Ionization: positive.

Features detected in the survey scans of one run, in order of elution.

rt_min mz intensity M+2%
16.40 112.088 2.0e1 -
16.40 712.695 1.1e1 -
16.40 472.485 1.0e1 -
16.40 548.519 3.8e1 -
16.40 593.582 3.7e1 -
16.40 551.526 2.5e1 -
16.40 656.622 2.0e1 -
16.40 521.482 1.9e1 -
16.40 557.467 1.4e1 -
16.40 141.956 8.5e0 -
16.41 549.506 3.1e1 -
16.41 546.508 2.8e1 -
16.41 560.521 2.7e1 -
16.41 406.333 2.0e1 -
16.41 145.954 1.3e1 -
16.42 604.587 4.5e1 -
16.42 526.532 3.0e1 -
16.42 572.519 2.2e1 -
16.43 644.603 2.9e1 -
16.43 498.505 2.6e1 -
16.43 553.547 2.4e1 -
16.43 612.178 2.3e1 -
16.43 171.152 1.4e1 -
16.43 457.355 1.0e1 -
16.43 438.405 7.1e0 -
16.44 273.172 2.8e1 -
16.44 140.997 2.4e1 -
16.44 518.481 1.2e1 -
16.45 666.686 3.1e1 -
16.45 136.023 2.5e1 -
16.45 686.658 2.5e1 -
16.45 587.527 2.3e1 -
16.45 599.516 2.2e1 -
16.45 586.536 2.1e1 -
16.46 596.617 3.9e1 -
16.46 588.546 3.5e1 -
16.46 565.553 3.0e1 -
16.46 629.574 1.4e1 -
16.46 105.958 1.4e1 -
16.46 492.455 1.1e1 -
16.46 510.503 3.5e1 -
16.46 550.538 3.5e1 -
16.46 616.576 3.4e1 -
16.46 508.477 2.6e1 -
16.46 509.480 2.3e1 -
16.46 523.501 2.1e1 -
16.46 639.685 1.6e1 -
16.46 493.448 1.2e1 -
16.47 608.621 4.7e1 -
16.47 522.499 2.9e1 -
16.47 561.521 2.5e1 -
16.47 139.989 2.4e1 -
16.47 481.449 1.4e1 -
16.47 749.562 1.4e1 -
16.47 339.343 1.3e1 -
16.47 129.991 1.2e1 -
16.48 617.571 2.6e1 -
16.48 509.490 1.8e1 -
16.48 638.215 1.5e1 -
16.48 555.464 1.2e1 -
16.48 640.240 8.1e0 -
16.49 554.564 3.9e1 -
16.49 626.209 1.6e1 -
16.49 752.698 1.2e1 -
16.49 145.954 1.1e1 -
16.50 656.640 2.0e1 -
16.50 506.465 1.9e1 -
16.50 625.661 1.3e1 -
16.51 612.184 4.5e1 -
16.51 636.636 4.3e1 -
16.51 588.552 3.1e1 -
16.51 628.573 2.6e1 -
16.51 690.672 2.5e1 -
16.51 700.681 1.8e1 -
16.51 549.523 1.8e1 -
16.51 541.557 1.5e1 -
16.51 715.203 8.1e0 -
16.51 550.534 4.6e1 -
16.51 243.890 1.9e1 -
16.51 541.445 1.6e1 -
16.51 250.184 1.3e1 -
16.51 443.342 9.6e0 -
16.51 711.713 9.1e0 -
16.52 575.515 3.4e1 -
16.52 591.561 3.4e1 -
16.52 658.628 2.8e1 -
16.52 215.133 2.0e1 -
16.52 243.885 1.7e1 -
16.53 664.667 3.6e1 -
16.53 548.510 2.9e1 -
16.53 597.596 2.5e1 -
16.53 508.494 2.2e1 -
16.53 112.093 1.8e1 -
16.53 558.513 1.8e1 -
16.53 513.525 1.5e1 -
16.53 100.014 6.1e0 -
16.54 616.587 2.8e1 -
16.54 690.688 2.7e1 -
16.54 654.590 2.1e1 -
16.54 301.151 1.1e1 -
16.54 731.703 1.0e1 -
16.55 551.525 3.5e1 -
16.55 676.668 3.0e1 -
16.55 623.640 2.8e1 -
16.55 170.098 2.0e1 -
16.55 143.961 1.9e1 -
16.55 571.485 1.8e1 -
16.55 659.628 1.5e1 -
16.55 228.195 8.1e0 -
16.56 146.986 3.6e1 -
16.56 619.607 2.9e1 -
16.56 589.557 2.3e1 -
16.56 637.638 2.3e1 -
16.56 184.992 2.0e1 -
16.56 544.479 2.0e1 -
16.56 149.030 1.4e1 -
16.57 576.548 4.2e1 -
16.57 596.620 3.8e1 -
16.57 638.631 3.7e1 -
16.57 182.193 2.7e1 -
16.57 577.540 2.7e1 -
16.57 728.688 1.9e1 -
16.57 527.532 1.6e1 -
16.57 111.523 9.3e0 -
16.57 284.927 8.1e0 -
16.57 664.681 3.1e1 -
16.57 644.610 2.7e1 -
16.57 466.429 9.5e0 -
16.58 662.662 3.8e1 -
16.58 588.560 2.7e1 -
16.58 171.155 1.2e1 -
16.58 501.424 1.1e1 -
16.58 158.972 8.8e0 -
16.59 593.573 4.5e1 -
16.59 103.959 2.9e1 -
16.59 520.487 2.2e1 -
16.59 546.488 2.0e1 -
16.59 508.485 1.7e1 -
16.59 517.440 1.4e1 -
16.59 479.431 1.1e1 -
16.59 145.964 1.1e1 -
16.60 595.614 2.8e1 -
16.60 215.137 1.8e1 -
16.60 217.112 1.8e1 -
16.60 728.733 9.1e0 -
16.60 157.090 8.1e0 -
16.61 590.556 3.7e1 -
16.61 610.184 3.2e1 -
16.61 574.532 3.0e1 -
16.61 496.489 2.5e1 -
16.61 534.502 2.3e1 -
16.61 528.556 2.2e1 -
16.61 498.511 2.0e1 -
16.61 511.501 1.1e1 -
16.61 768.675 6.1e0 -
16.62 616.578 3.6e1 -
16.62 576.553 3.6e1 -
16.62 536.516 3.1e1 -
16.62 549.509 2.4e1 -
16.62 406.332 2.1e1 -
16.62 129.987 1.6e1 -
16.62 141.964 1.3e1 -
16.62 683.643 1.1e1 -
16.62 491.433 1.1e1 -
16.62 648.637 4.0e1 -
16.62 676.659 3.6e1 -
16.62 624.645 3.1e1 -
16.62 588.542 2.9e1 -
16.62 575.523 2.9e1 -
16.63 608.610 4.4e1 -
16.63 562.536 3.5e1 -
16.63 552.551 3.2e1 -
16.63 690.687 2.6e1 -
16.63 494.470 2.1e1 -
16.63 572.515 2.0e1 -
16.63 587.521 1.6e1 -
16.63 250.181 1.1e1 -
16.63 695.658 8.1e0 -
16.63 571.606 7.9e0 -
16.64 615.573 2.3e1 -
16.64 617.570 2.2e1 -
16.64 656.603 1.6e1 -
16.64 229.144 1.2e1 -
16.64 468.465 6.1e0 -
16.65 630.586 3.1e1 -
16.65 102.093 2.3e1 -
16.65 422.333 2.2e1 -
16.65 560.512 2.0e1 -
16.65 688.667 2.0e1 -
16.65 259.148 1.1e1 -
16.65 463.404 9.6e0 -
16.65 486.516 8.1e0 -
16.65 470.344 5.1e0 -
16.66 103.955 2.4e1 -
16.67 618.597 4.6e1 -
16.67 167.036 3.3e1 -
16.67 520.485 1.8e1 -
16.67 544.487 1.3e1 -
16.67 705.727 1.1e1 -
16.68 102.129 4.4e1 -
